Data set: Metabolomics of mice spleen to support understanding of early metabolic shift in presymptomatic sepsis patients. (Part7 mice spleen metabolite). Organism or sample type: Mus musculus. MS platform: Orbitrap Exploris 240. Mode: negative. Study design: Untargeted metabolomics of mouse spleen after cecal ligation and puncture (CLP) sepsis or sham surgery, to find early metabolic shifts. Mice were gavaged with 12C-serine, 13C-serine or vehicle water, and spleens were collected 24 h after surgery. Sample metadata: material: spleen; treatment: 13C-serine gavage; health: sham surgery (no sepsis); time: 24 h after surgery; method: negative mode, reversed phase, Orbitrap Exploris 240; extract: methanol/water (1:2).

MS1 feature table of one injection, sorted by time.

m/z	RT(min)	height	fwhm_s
244.004	2.63	5.5e4	4
243.062	2.64	8.2e4	5
304.145	2.67	2.4e5	5
289.068	2.67	7.6e4	4
102.934	2.67	6.5e4	16
271.057	2.68	6.0e4	5
123.902	2.69	1.6e5	17
133.907	2.69	1.1e5	23
293.885	2.69	1.1e5	23
220.909	2.69	6.3e4	33
89.024	2.70	3.7e5	9
195.811	2.70	1.2e5	26
199.805	2.70	6.8e4	24
160.842	2.71	2.8e5	6
162.839	2.71	2.8e5	5
403.105	2.71	1.6e5	4
358.107	2.71	1.1e5	5
134.988	2.71	1.1e5	101
393.076	2.71	8.3e4	4
383.047	2.71	5.7e4	4
128.878	2.73	7.7e4	6
187.861	2.73	7.2e4	5
183.848	2.73	6.0e4	6
189.858	2.73	5.5e4	4
102.949	2.75	2.5e5	9
239.903	2.75	1.5e5	88
412.069	2.77	6.4e4	4
133.907	2.79	9.6e4	4
102.949	2.80	2.6e5	4
145.881	2.81	6.8e4	23
210.879	2.81	5.7e4	22
100.934	2.82	3.8e5	4
129.936	2.82	3.0e5	10
219.863	2.82	2.1e5	33
129.867	2.82	1.5e5	33
238.875	2.82	1.3e5	32
144.923	2.82	1.2e5	11
213.873	2.82	1.1e5	25
123.878	2.82	9.5e4	32
85.947	2.82	9.1e4	14
143.884	2.82	8.6e4	32
119.907	2.82	7.3e4	7
242.887	2.82	6.7e4	24
89.024	2.85	3.4e5	21
322.045	2.91	1.6e5	4
133.907	2.91	1.1e5	19
308.162	2.93	2.3e5	5
102.949	2.95	2.8e5	17
163.941	2.95	2.2e5	88
511.793	2.95	1.5e5	71
656.715	2.95	8.4e4	18
263.071	2.96	1.6e5	4
303.913	2.96	9.6e4	41
494.790	2.97	6.2e4	67
223.902	2.98	1.4e5	50
260.125	2.99	1.9e5	5
317.126	3.02	1.1e5	5
344.031	3.04	1.6e5	4
334.003	3.04	1.2e5	4
345.039	3.04	7.4e4	4
286.026	3.07	2.2e5	4
464.113	3.07	1.6e5	4
294.955	3.07	8.2e4	5
217.083	3.07	7.3e4	4
160.062	3.07	6.3e4	4
304.984	3.07	6.0e4	4
229.937	3.07	5.7e4	12
275.997	3.08	1.7e5	4
474.142	3.08	1.3e5	4
287.034	3.08	1.2e5	5
289.034	3.08	7.5e4	5
284.927	3.08	7.3e4	5
315.968	3.08	6.9e4	4
277.005	3.08	6.4e4	4
400.019	3.08	6.3e4	4
330.036	3.08	5.9e4	4
164.836	3.09	7.8e4	8
183.848	3.09	6.4e4	7
136.863	3.10	1.2e5	24
91.912	3.15	8.9e4	51
102.934	3.15	8.1e4	26
252.916	3.16	8.3e4	41
317.937	3.16	5.7e4	5
133.907	3.17	1.1e5	5
338.859	3.19	6.4e4	83
68.996	3.20	3.5e5	3
153.913	3.21	1.7e5	51
288.157	3.22	1.7e5	6
307.856	3.22	1.4e5	88
133.907	3.22	1.1e5	6
656.715	3.22	9.2e4	13
102.934	3.22	7.6e4	4
322.045	3.24	1.3e5	6
275.919	3.24	9.9e4	41
155.910	3.24	5.9e4	15
304.145	3.25	1.3e5	6
336.859	3.26	1.4e5	45
132.868	3.31	3.6e5	24
157.872	3.31	1.2e5	24
102.949	3.33	2.8e5	26
276.102	3.33	2.0e5	5
339.838	3.33	7.1e4	6
366.943	3.34	3.4e5	6
89.024	3.34	3.1e5	17
387.001	3.34	3.0e5	6
288.084	3.34	2.9e5	5
134.865	3.34	2.8e5	24
376.972	3.34	2.2e5	6
162.839	3.34	2.1e5	7
278.055	3.34	1.2e5	4
402.920	3.34	1.1e5	5
349.868	3.34	7.3e4	10
356.071	3.34	6.9e4	4
187.861	3.34	6.3e4	6
109.041	3.34	6.1e4	5
160.842	3.35	2.1e5	7
126.881	3.35	1.2e5	11
164.836	3.35	7.0e4	7
249.091	3.37	2.7e5	6
373.956	3.37	6.7e4	5
205.840	3.43	4.8e5	24
100.934	3.43	3.7e5	6
119.908	3.43	8.1e4	5
228.846	3.43	6.1e4	24
143.884	3.44	8.2e4	25
85.947	3.44	7.9e4	10
129.936	3.45	2.6e5	11
116.929	3.45	2.5e5	42
161.850	3.45	2.0e5	24
219.863	3.45	1.9e5	24
163.847	3.45	1.9e5	25
123.902	3.45	1.7e5	7
439.096	3.45	1.6e5	5
129.867	3.45	1.5e5	25
238.875	3.45	1.3e5	25
189.871	3.45	1.2e5	24
173.926	3.45	1.2e5	14
293.885	3.45	1.1e5	24
213.873	3.45	1.0e5	24
242.887	3.45	6.7e4	25
165.844	3.45	6.7e4	25
207.837	3.47	4.9e5	24
275.919	3.47	9.6e4	26
265.890	3.47	9.3e4	24
197.808	3.47	8.8e4	26
123.878	3.47	8.8e4	26
148.879	3.47	8.3e4	27
283.856	3.47	6.0e4	10
210.879	3.47	5.6e4	10
89.024	3.48	3.0e5	19
302.147	3.49	8.6e4	5
226.901	3.50	7.9e4	24
169.907	3.50	6.9e4	27
318.016	3.54	4.5e5	5
203.104	3.54	4.3e5	4
307.987	3.54	4.0e5	4
297.958	3.54	3.5e5	4
272.010	3.54	1.3e5	4
261.981	3.54	1.1e5	4
273.018	3.54	8.9e4	5
275.018	3.54	6.7e4	5
129.103	3.54	6.2e4	5
133.907	3.58	1.0e5	7
248.904	3.58	8.8e4	27
323.029	3.61	1.1e5	6
352.853	3.62	7.2e4	25
102.934	3.62	6.9e4	16
188.056	3.62	6.8e4	5
453.786	3.65	5.8e4	25
465.787	3.66	1.2e5	71
102.949	3.67	3.0e5	10
199.899	3.67	1.9e5	27
498.785	3.67	5.5e4	25
100.934	3.69	2.4e5	12
187.874	3.69	1.8e5	25
252.916	3.69	8.8e4	25
134.047	3.69	5.6e4	6
656.715	3.74	9.9e4	14
102.949	3.76	3.1e5	6
102.934	3.76	8.2e4	17
165.005	3.77	3.8e5	3
389.053	3.78	7.2e4	6
245.078	3.81	7.6e4	5
273.015	3.82	1.2e5	6
445.188	3.83	5.0e5	3
350.070	3.83	4.1e5	4
265.989	3.83	4.0e5	4
89.024	3.83	3.0e5	17
433.948	3.83	2.8e5	5
358.103	3.83	2.7e5	4
559.181	3.83	1.5e5	3
306.080	3.83	1.1e5	4
377.089	3.83	1.1e5	4
377.151	3.83	1.0e5	3
681.971	3.83	1.0e5	5
576.283	3.83	9.9e4	3
404.109	3.83	8.8e4	4
314.094	3.83	8.6e4	4
373.076	3.83	7.5e4	5
387.943	3.83	7.2e4	5
130.087	3.83	7.1e4	5
247.094	3.83	7.1e4	5
257.957	3.83	6.9e4	4
89.941	3.83	6.9e4	5
344.005	3.83	6.7e4	4
852.300	3.83	6.7e4	3
507.037	3.83	6.4e4	3
288.995	3.83	6.2e4	4
481.165	3.83	5.9e4	3
608.121	3.83	5.8e4	4
219.983	3.83	5.7e4	5
299.007	3.83	5.5e4	5
474.092	3.84	4.0e5	5
428.086	3.84	3.4e5	5
102.949	3.84	2.9e5	15
220.991	3.84	2.4e5	5
284.026	3.84	2.2e5	5
321.015	3.84	1.8e5	5
255.960	3.84	1.1e5	5
421.948	3.84	8.8e4	6
222.988	3.84	7.7e4	5
292.000	3.84	6.1e4	6
363.107	3.84	6.1e4	4
264.981	3.85	3.8e5	6
596.882	3.85	1.4e5	8
266.978	3.85	1.2e5	6
287.987	3.85	8.2e4	6
256.949	3.85	8.1e4	6
392.945	3.85	7.0e4	7
213.918	3.85	6.4e4	8
246.056	3.85	5.5e4	5
342.997	3.86	2.5e5	8
254.952	3.86	1.3e5	7
389.003	3.86	1.2e5	8
332.969	3.86	8.5e4	7
164.836	3.86	6.1e4	9
199.899	3.91	2.0e5	17
242.887	3.91	5.8e4	8
465.787	3.92	1.2e5	17
133.907	3.92	1.1e5	11
123.878	3.92	8.7e4	9
169.907	3.92	6.5e4	16
338.859	3.92	5.6e4	18
511.793	3.94	1.5e5	17
238.875	3.94	1.1e5	8
213.873	3.94	9.8e4	7
656.715	3.94	8.1e4	8
230.115	3.94	7.8e4	5
100.934	3.95	2.6e5	7
116.928	3.95	2.5e5	41
219.863	3.95	1.7e5	8
187.874	3.95	1.7e5	9
179.936	3.95	1.7e5	18
223.902	3.95	1.5e5	9
161.850	3.95	1.5e5	9
189.871	3.95	1.3e5	8
129.867	3.95	1.2e5	9
248.904	3.95	8.9e4	9
252.916	3.95	8.4e4	9
144.923	3.95	8.4e4	9
129.936	3.96	2.2e5	8
153.913	3.96	1.7e5	9
233.930	3.96	1.5e5	20
293.885	3.96	1.1e5	8
303.913	3.96	9.8e4	8
173.926	3.96	9.4e4	8
265.890	3.96	8.3e4	7
85.947	3.96	7.5e4	8
123.902	3.97	2.0e5	37
275.919	3.97	9.9e4	8
143.884	3.97	7.5e4	9
294.110	4.00	1.7e5	6
380.224	4.02	4.0e5	3
132.868	4.02	3.2e5	41
426.230	4.02	2.4e5	3
275.044	4.02	2.4e5	4
162.839	4.02	2.0e5	11
286.081	4.02	2.0e5	4
427.183	4.02	1.8e5	4
353.060	4.02	1.6e5	5
444.011	4.02	1.5e5	4
241.083	4.02	1.4e5	4
331.078	4.02	1.4e5	4
494.218	4.02	1.2e5	4
399.065	4.02	1.1e5	5
606.945	4.02	1.1e5	5
189.040	4.02	8.6e4	5
265.015	4.02	8.3e4	5
277.041	4.02	7.3e4	4
294.088	4.02	7.1e4	4
283.077	4.02	6.4e4	4
448.212	4.02	6.0e4	4
417.154	4.02	5.9e4	4
332.031	4.03	3.0e5	4
134.865	4.03	2.6e5	41
322.003	4.03	2.1e5	5
160.842	4.03	2.0e5	8
284.066	4.03	1.4e5	4
136.910	4.03	1.4e5	18
126.881	4.03	1.4e5	6
379.218	4.03	1.2e5	4
311.974	4.03	1.2e5	6
170.871	4.03	1.2e5	11
136.863	4.03	1.0e5	11
276.052	4.03	9.4e4	4
128.878	4.03	8.8e4	6
425.224	4.03	7.0e4	4
164.836	4.03	6.6e4	8
313.971	4.03	6.5e4	6
343.031	4.03	5.6e4	5
205.840	4.07	3.9e5	6
100.934	4.07	1.9e5	6
293.885	4.07	9.9e4	5
303.913	4.07	9.0e4	6
197.808	4.07	7.4e4	6
242.888	4.07	6.0e4	6
207.837	4.08	3.7e5	6
89.024	4.08	2.9e5	3
229.874	4.08	1.7e5	17
163.847	4.08	1.6e5	6
219.845	4.08	1.4e5	6
209.834	4.08	1.3e5	6
221.842	4.08	8.6e4	6
231.871	4.08	6.7e4	17
123.902	4.10	1.6e5	4
307.856	4.10	1.4e5	17
226.900	4.10	7.0e4	6
220.909	4.10	6.6e4	7
125.899	4.10	6.3e4	47
352.854	4.10	5.8e4	6
133.907	4.12	1.1e5	6
162.893	4.12	6.6e4	19
101.941	4.13	1.6e5	93
389.003	4.13	1.3e5	3
158.908	4.13	8.7e4	4
213.918	4.13	7.5e4	3
332.968	4.13	6.8e4	3
264.981	4.14	3.5e5	9
321.015	4.14	2.6e5	9
342.997	4.14	2.4e5	3
143.935	4.14	1.7e5	52
596.882	4.14	1.5e5	3
266.978	4.14	1.2e5	3
254.952	4.14	1.2e5	3
287.987	4.14	7.5e4	3
392.945	4.14	6.6e4	9
292.000	4.14	5.9e4	3
256.949	4.14	5.6e4	4
523.032	4.14	5.6e4	8
102.949	4.15	3.1e5	12
681.971	4.15	1.3e5	7
166.051	4.15	1.2e5	5
377.089	4.15	1.0e5	7
608.121	4.15	9.9e4	7
370.162	4.15	6.1e4	4
578.190	4.15	6.0e4	3
220.991	4.16	2.8e5	7
103.920	4.16	1.1e5	8
229.025	4.16	8.4e4	7
387.943	4.16	8.1e4	7
87.925	4.16	7.7e4	9
359.108	4.16	6.5e4	6
693.211	4.16	5.9e4	5
350.070	4.17	4.6e5	7
852.300	4.17	3.3e5	5
130.087	4.17	2.1e5	3
404.109	4.17	1.9e5	7
401.198	4.17	1.3e5	5
232.029	4.17	1.3e5	5
429.092	4.17	5.9e4	7
730.221	4.17	5.6e4	4
433.948	4.18	4.5e5	7
377.151	4.18	4.0e5	5
363.107	4.18	2.3e5	4
317.021	4.18	2.3e5	4
519.038	4.18	2.2e5	4
489.199	4.18	2.1e5	4
559.181	4.18	2.1e5	6
255.960	4.18	1.9e5	6
462.240	4.18	1.9e5	4
481.165	4.18	1.9e5	4
937.389	4.18	1.8e5	4
369.115	4.18	1.5e5	4
507.037	4.18	1.5e5	5
274.023	4.18	1.1e5	5
222.988	4.18	1.1e5	7
508.184	4.18	1.1e5	5
248.023	4.18	1.1e5	5
722.214	4.18	1.1e5	5
349.868	4.18	1.0e5	11
767.060	4.18	1.0e5	5
213.010	4.18	9.7e4	5
443.193	4.18	9.7e4	4
256.031	4.18	8.2e4	5
807.302	4.18	8.0e4	4
343.210	4.18	8.0e4	5
353.076	4.18	8.0e4	3
230.012	4.18	7.1e4	6
842.271	4.18	6.9e4	5
592.126	4.18	6.9e4	4
